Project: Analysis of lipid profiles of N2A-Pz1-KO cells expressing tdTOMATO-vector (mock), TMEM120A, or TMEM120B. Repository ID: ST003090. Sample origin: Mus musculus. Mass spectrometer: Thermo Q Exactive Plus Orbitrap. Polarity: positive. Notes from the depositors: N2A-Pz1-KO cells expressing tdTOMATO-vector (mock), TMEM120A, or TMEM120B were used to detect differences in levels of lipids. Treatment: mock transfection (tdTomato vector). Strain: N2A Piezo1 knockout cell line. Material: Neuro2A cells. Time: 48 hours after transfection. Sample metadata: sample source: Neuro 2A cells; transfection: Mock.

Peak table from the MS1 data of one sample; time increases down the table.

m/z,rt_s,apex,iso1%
708.628,981,9.7e4,69
779.729,981,7.2e4,-
803.700,981,7.0e4,-
867.819,982,2.0e5,40
478.292,982,7.2e4,-
1038.881,983,2.5e5,63
802.696,983,2.4e5,-
927.803,983,2.4e5,30
523.471,983,1.1e5,-
880.831,984,3.5e5,60
866.815,984,3.3e5,-
813.729,984,1.1e5,-
894.811,984,9.9e4,65
898.868,984,9.2e4,-
872.847,984,8.7e4,-
886.783,984,1.1e5,-
856.821,984,1.0e5,-
870.823,984,9.8e4,54
539.445,984,9.3e4,-
926.800,985,3.7e5,-
860.768,985,2.7e5,-
859.807,985,9.1e4,-
367.335,985,2.6e5,-
922.784,985,2.2e5,70
843.812,985,2.0e5,62
952.816,985,1.9e5,63
885.859,985,1.8e5,55
570.546,985,1.7e5,-
871.844,985,1.2e5,-
385.346,986,2.7e5,-
1013.869,986,1.8e5,-
814.733,986,7.2e4,-
906.847,986,5.1e5,63
861.772,986,1.7e5,-
833.809,986,1.3e5,-
598.612,986,1.3e5,38
912.883,986,9.9e4,-
892.831,987,4.9e5,72
827.709,987,6.7e5,58
834.788,987,3.2e5,62
